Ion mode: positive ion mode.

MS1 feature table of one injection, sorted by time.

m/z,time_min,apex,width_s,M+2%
529.451,14.73,1.0e2,5,-
489.426,14.73,9.8e1,8,-
634.634,14.73,9.6e1,10,-
500.437,14.73,8.7e1,3,-
397.363,14.73,5.2e1,5,-
391.299,14.73,5.2e1,12,-
485.498,14.73,4.9e1,6,-
569.587,14.73,4.4e1,4,-
413.397,14.73,4.2e1,6,-
524.513,14.74,1.7e2,4,-
143.966,14.74,1.1e2,77,-
591.566,14.74,7.8e1,11,-
636.642,14.74,7.6e1,21,-
561.528,14.74,6.9e1,8,-
425.396,14.74,6.8e1,6,-
598.525,14.74,6.5e1,5,-
243.892,14.74,6.3e1,34,-
472.394,14.74,5.6e1,2,-
165.993,14.74,4.5e1,18,-
149.029,14.74,4.3e1,22,-
601.561,14.74,3.8e1,4,-
632.619,14.75,9.5e1,9,-
512.419,14.75,9.4e1,11,-
605.587,14.75,7.1e1,24,-
427.405,14.75,6.9e1,4,-
241.893,14.75,4.9e1,5,-
746.553,14.75,4.7e1,3,-
431.340,14.75,4.4e1,6,-
637.628,14.75,4.0e1,3,-
542.469,14.76,1.3e2,10,-
477.428,14.76,1.2e2,5,-
549.517,14.76,8.3e1,5,-
141.964,14.76,7.2e1,14,-
656.603,14.76,6.4e1,10,-
432.365,14.76,4.9e1,3,-
674.662,14.76,4.7e1,10,-
429.430,14.76,4.5e1,4,-
570.481,14.76,1.5e2,10,-
581.584,14.76,9.2e1,14,-
525.516,14.76,8.8e1,3,-
499.510,14.76,5.1e1,6,-
444.361,14.76,4.8e1,7,-
149.031,14.76,4.5e1,9,-
382.351,14.76,3.7e1,5,-
393.328,14.76,3.7e1,5,-
509.484,14.77,1.2e2,12,-
541.461,14.77,6.3e1,6,-
569.577,14.77,5.5e1,3,-
441.429,14.78,1.2e2,22,-
420.367,14.78,7.4e1,2,-
555.569,14.78,6.2e1,17,-
499.409,14.78,6.0e1,6,-
407.341,14.78,5.1e1,17,-
384.363,14.78,4.0e1,7,-
491.447,14.79,1.5e2,27,-
619.601,14.79,6.6e1,22,-
473.382,14.79,5.5e1,12,-
587.531,14.79,5.2e1,7,-
654.591,14.79,4.3e1,7,-
668.613,14.79,3.6e1,6,-
593.590,14.80,8.6e1,6,-
642.582,14.80,7.8e1,6,-
559.514,14.80,6.5e1,6,-
380.335,14.80,5.5e1,30,-
611.627,14.80,4.3e1,6,-
637.647,14.80,4.2e1,5,-
429.436,14.80,4.1e1,4,-
659.517,14.80,3.9e1,3,-
627.559,14.80,3.7e1,5,-
565.559,14.81,1.0e2,8,-
610.633,14.81,8.1e1,5,-
649.647,14.81,5.3e1,10,-
142.998,14.81,4.4e1,7,-
241.890,14.81,4.4e1,8,-
467.445,14.81,1.9e2,24,-
428.426,14.81,1.2e2,10,-
533.485,14.81,1.1e2,4,-
567.570,14.81,9.8e1,2,-
487.398,14.81,7.5e1,4,-
409.359,14.81,6.8e1,7,-
411.377,14.81,6.6e1,3,-
623.627,14.81,6.3e1,6,-
485.387,14.81,5.7e1,4,-
485.501,14.81,5.6e1,5,-
513.434,14.81,5.1e1,5,-
113.969,14.81,4.2e1,17,-
349.270,14.81,4.0e1,4,-
458.382,14.82,4.7e1,2,-
597.621,14.82,4.7e1,12,-
469.458,14.83,1.5e2,5,-
441.427,14.83,1.1e2,9,-
498.405,14.83,9.0e1,12,-
446.381,14.83,7.5e1,16,-
443.443,14.83,6.8e1,15,-
271.291,14.83,5.0e1,7,-
224.996,14.83,4.1e1,7,-
472.489,14.83,4.1e1,3,-
460.399,14.84,1.0e2,13,-
472.400,14.84,6.4e1,5,-
409.357,14.84,6.0e1,4,-
423.367,14.85,8.7e1,6,-
420.361,14.85,7.8e1,8,-
398.382,14.85,6.1e1,24,-
513.529,14.85,5.3e1,6,-
368.326,14.85,4.9e1,9,-
471.371,14.85,4.8e1,4,-
447.377,14.86,6.7e1,4,-
383.346,14.86,3.9e1,12,-
472.393,14.87,7.1e1,7,-
585.507,14.87,6.5e1,7,-
682.628,14.87,3.8e1,6,-
270.285,14.87,1.9e2,12,-
631.595,14.87,6.2e1,4,-
382.351,14.87,3.7e1,9,-
497.486,14.88,1.3e2,5,-
555.579,14.88,8.2e1,3,-
543.471,14.88,8.0e1,15,-
141.989,14.88,8.0e1,18,-
702.552,14.88,6.9e1,10,-
429.429,14.88,5.2e1,15,-
670.624,14.88,4.8e1,5,-
395.350,14.88,4.1e1,6,-
384.365,14.88,3.9e1,5,-
655.585,14.88,3.8e1,6,-
581.577,14.89,9.6e1,4,-
644.616,14.89,8.5e1,12,-
702.537,14.89,7.0e1,11,-
656.613,14.89,6.5e1,11,-
486.494,14.89,6.1e1,4,-
584.509,14.90,1.1e2,11,-
503.444,14.90,1.0e2,28,-
662.653,14.90,6.6e1,8,-
401.297,14.90,4.4e1,5,-
384.361,14.90,4.2e1,4,-
431.342,14.90,3.9e1,4,-
542.468,14.91,1.8e2,8,-
483.480,14.91,1.8e2,6,-
512.426,14.91,9.6e1,4,-
575.545,14.91,9.1e1,5,-
601.545,14.91,7.6e1,11,-
654.592,14.91,5.9e1,5,-
386.381,14.91,3.9e1,9,-
446.381,14.92,7.7e1,4,-
559.505,14.92,7.6e1,6,-
414.414,14.92,7.5e1,15,-
366.322,14.92,5.8e1,12,-
142.996,14.92,5.3e1,40,-
643.598,14.92,4.8e1,6,-
223.995,14.92,1.4e2,84,-
526.439,14.92,1.4e2,27,-
474.414,14.92,1.3e2,25,-
633.615,14.92,6.5e1,6,-
485.396,14.92,6.3e1,15,-
569.583,14.92,5.7e1,7,-
584.605,14.92,4.7e1,6,-
672.540,14.92,4.3e1,7,-
668.594,14.92,4.3e1,4,-
447.372,14.93,8.9e1,8,-
444.456,14.93,7.2e1,9,-
585.514,14.93,6.9e1,4,-
335.278,14.93,6.5e1,13,-
631.605,14.93,6.3e1,4,-
458.373,14.93,6.2e1,7,-
149.028,14.93,5.1e1,6,-
394.354,14.94,7.3e1,56,-
433.357,14.94,7.1e1,20,-
611.634,14.94,5.2e1,9,-
430.440,14.94,5.0e1,9,-
622.623,14.95,1.4e2,6,-
498.413,14.95,9.9e1,9,-
626.566,14.95,8.1e1,5,-
670.614,14.95,6.1e1,7,-
746.554,14.95,4.8e1,5,-
572.513,14.96,1.6e2,5,-
444.360,14.96,5.4e1,7,-
366.328,14.96,5.2e1,5,-
688.668,14.96,4.6e1,3,-
384.367,14.96,4.6e1,4,-
442.443,14.97,2.0e2,92,-
540.450,14.97,1.0e2,23,-
473.395,14.97,7.4e1,7,-
640.579,14.97,6.3e1,13,-
458.382,14.97,6.0e1,7,-
610.520,14.97,5.6e1,4,-
392.327,14.97,5.5e1,4,-
627.555,14.97,4.0e1,5,-
499.404,14.98,6.9e1,13,-
661.637,14.98,6.2e1,7,-
397.359,14.98,6.0e1,11,-
528.563,14.98,5.6e1,7,-
596.493,14.98,5.5e1,6,-
431.350,14.98,4.9e1,5,-
678.690,14.98,4.7e1,8,-
686.539,14.98,4.1e1,4,-
656.601,14.98,8.3e1,7,-
284.920,14.98,7.2e1,10,-
313.910,14.98,6.4e1,10,-
527.543,14.98,6.2e1,13,-
165.994,14.98,5.1e1,12,-
673.641,14.98,4.4e1,6,-
659.517,14.98,4.0e1,6,-
367.327,14.98,3.8e1,4,-
584.517,14.99,1.5e2,7,-
559.513,14.99,8.7e1,10,-
458.467,14.99,7.5e1,4,-
556.588,14.99,5.5e1,7,-
628.573,15.00,1.3e2,12,-
484.392,15.00,1.2e2,31,-
418.352,15.00,5.0e1,9,-
457.360,15.00,4.7e1,9,-
549.530,15.01,1.4e2,4,-
421.358,15.01,9.5e1,28,-
626.575,15.01,8.5e1,10,-
569.593,15.01,7.4e1,3,-
582.490,15.01,6.7e1,5,-
379.309,15.01,5.4e1,7,-
609.276,15.01,4.5e1,8,-
416.427,15.01,4.2e1,21,-
368.322,15.01,3.8e1,7,-
529.458,15.02,1.1e2,7,-
631.593,15.02,8.3e1,6,-
684.627,15.02,6.7e1,4,-
686.667,15.02,5.0e1,4,-
540.554,15.03,1.7e2,5,-
489.422,15.03,1.1e2,4,-
447.378,15.03,8.6e1,5,-
432.369,15.03,5.9e1,15,-
410.371,15.03,1.5e2,28,-
554.460,15.03,1.0e2,16,-
427.409,15.03,7.8e1,27,-
688.680,15.03,5.0e1,4,-
677.663,15.03,4.4e1,6,-
1240.515,15.03,4.3e1,3,-
607.603,15.04,1.1e2,17,-
460.396,15.04,1.1e2,21,-
658.516,15.04,9.6e1,26,-
445.347,15.04,8.0e1,3,-
649.643,15.04,6.8e1,10,-
379.316,15.04,5.6e1,10,-
149.029,15.04,5.2e1,9,-
341.932,15.04,4.6e1,5,-
671.263,15.04,4.3e1,2,-
302.905,15.04,4.3e1,14,-
624.276,15.05,1.1e2,6,-
457.468,15.05,1.0e2,5,-
435.373,15.05,9.4e1,5,-
676.671,15.05,6.9e1,10,-
380.338,15.05,6.2e1,6,-
679.202,15.05,5.9e1,3,-
1241.532,15.06,1.7e2,7,-
455.443,15.06,1.6e2,25,-
426.412,15.06,1.5e2,22,-
486.412,15.06,1.0e2,20,-
585.512,15.06,9.5e1,4,-
411.372,15.06,8.0e1,20,-
569.489,15.06,6.2e1,5,-
651.667,15.06,4.9e1,12,-
245.890,15.06,4.3e1,7,-
405.336,15.06,3.7e1,7,-
619.599,15.07,1.3e2,20,-
141.989,15.07,1.2e2,9,-
414.408,15.07,6.3e1,6,-
638.572,15.07,5.3e1,3,-
430.444,15.07,5.0e1,7,-
703.546,15.07,4.5e1,3,-
652.689,15.07,3.7e1,5,-
556.483,15.08,1.9e2,14,-
677.194,15.08,1.1e2,8,-
653.261,15.08,7.9e1,8,-
597.618,15.08,7.6e1,6,-
668.606,15.08,7.1e1,11,-
643.606,15.08,5.1e1,5,-
241.889,15.08,4.7e1,5,-
430.353,15.08,4.1e1,7,-
526.437,15.09,1.4e2,8,-
643.257,15.09,9.4e1,8,-
583.603,15.09,8.9e1,4,-
569.585,15.09,7.5e1,3,-
542.574,15.09,6.0e1,4,-
700.645,15.09,5.6e1,3,-
397.352,15.09,5.5e1,3,-
165.997,15.09,5.4e1,4,-
619.259,15.09,4.8e1,3,-
1240.534,15.09,4.7e1,3,-
635.258,15.09,4.4e1,5,-
351.277,15.09,4.3e1,7,-
188.983,15.09,3.9e1,5,-
515.444,15.09,8.9e1,22,-
394.355,15.09,7.8e1,5,-
676.195,15.09,5.1e1,3,-
401.290,15.09,5.1e1,5,-
589.546,15.10,1.4e2,8,-
587.530,15.10,9.1e1,4,-
427.402,15.10,7.5e1,5,-
398.376,15.10,6.4e1,4,-
768.564,15.10,3.9e1,6,-
386.376,15.10,3.7e1,10,-
459.476,15.10,3.6e1,9,-
561.520,15.11,1.3e2,4,-
585.506,15.11,8.7e1,5,-
638.659,15.11,8.6e1,7,-
432.366,15.11,6.8e1,3,-
142.995,15.11,6.6e1,8,-
366.328,15.11,6.0e1,7,-
392.321,15.11,5.7e1,8,-
652.674,15.11,5.7e1,3,-
678.692,15.11,5.3e1,6,-
183.972,15.11,5.0e1,21,-
416.432,15.11,4.1e1,10,-
565.558,15.12,1.7e2,5,-
428.428,15.12,1.2e2,37,-
408.367,15.12,1.1e2,25,-
433.362,15.12,8.5e1,3,-
420.366,15.12,8.4e1,14,-
473.392,15.12,7.8e1,6,-
400.393,15.12,6.1e1,11,-
241.893,15.12,5.5e1,4,-
700.663,15.12,5.2e1,4,-
349.271,15.12,5.1e1,9,-
382.349,15.12,4.8e1,4,-
671.624,15.12,4.4e1,5,-
453.428,15.13,1.7e2,60,-
658.628,15.13,1.2e2,16,-
555.567,15.13,1.1e2,10,-
445.349,15.13,1.1e2,8,-
487.405,15.13,1.1e2,6,-
498.400,15.13,1.0e2,7,-
513.420,15.13,7.6e1,7,-
645.622,15.13,7.2e1,7,-
746.568,15.13,6.8e1,19,-
613.546,15.13,6.8e1,4,-
419.343,15.13,6.5e1,9,-
730.583,15.13,4.4e1,7,-
702.684,15.13,4.1e1,4,-
325.266,15.13,3.8e1,4,-
441.425,15.14,1.1e2,8,-
541.557,15.14,9.6e1,13,-
447.370,15.14,8.9e1,8,-
270.285,15.14,6.2e1,16,-
399.375,15.14,4.9e1,6,-
354.935,15.14,4.2e1,27,-
710.662,15.14,4.1e1,9,-
141.988,15.14,1.9e2,10,-
474.410,15.14,1.5e2,22,-
605.589,15.14,1.2e2,4,-
243.891,15.14,1.0e2,21,-
515.435,15.14,9.8e1,9,-
670.624,15.14,9.3e1,12,-
629.578,15.14,7.7e1,5,-
444.368,15.14,7.2e1,7,-
716.559,15.14,5.5e1,4,-
401.296,15.14,5.2e1,5,-
714.671,15.14,4.8e1,3,-
223.995,15.15,1.8e2,48,-
475.405,15.15,1.2e2,9,-
687.663,15.15,4.5e1,4,-
351.275,15.15,4.5e1,3,-
100.016,15.16,9.6e1,46,-
419.338,15.16,8.5e1,10,-
145.962,15.16,7.3e1,20,-
570.600,15.16,6.9e1,7,-
398.382,15.16,6.2e1,8,-
659.512,15.16,5.8e1,9,-
673.646,15.16,5.5e1,9,-
704.713,15.16,4.4e1,9,-
424.391,15.17,1.9e2,31,-
614.560,15.17,1.8e2,5,-
561.525,15.17,1.7e2,3,-
477.424,15.17,1.5e2,4,-
626.569,15.17,1.1e2,5,-
486.507,15.17,8.9e1,10,-
684.629,15.17,8.3e1,5,-
444.460,15.17,7.8e1,22,-
555.458,15.17,6.3e1,7,-
494.226,15.17,4.7e1,5,-
537.249,15.17,3.9e1,5,-
582.589,15.18,2.0e2,6,-
650.650,15.18,1.2e2,12,-
543.475,15.18,1.1e2,17,-
435.373,15.18,1.1e2,5,-
635.634,15.18,1.0e2,18,-
284.917,15.18,9.0e1,16,-
142.997,15.18,7.9e1,6,-
335.285,15.18,7.0e1,8,-
535.252,15.18,5.6e1,5,-
341.933,15.18,5.6e1,4,-
381.219,15.18,5.6e1,17,-
556.586,15.18,5.5e1,7,-
418.350,15.18,5.3e1,11,-
430.441,15.18,5.3e1,6,-
672.530,15.18,5.1e1,4,-
616.454,15.18,4.3e1,8,-
656.615,15.19,1.1e2,2,-
601.553,15.19,1.0e2,16,-
654.605,15.19,9.3e1,10,-
611.627,15.19,8.6e1,10,-
680.610,15.19,7.8e1,6,-
484.391,15.20,1.7e2,11,-
391.299,15.20,9.7e1,7,-
583.603,15.20,8.4e1,3,-
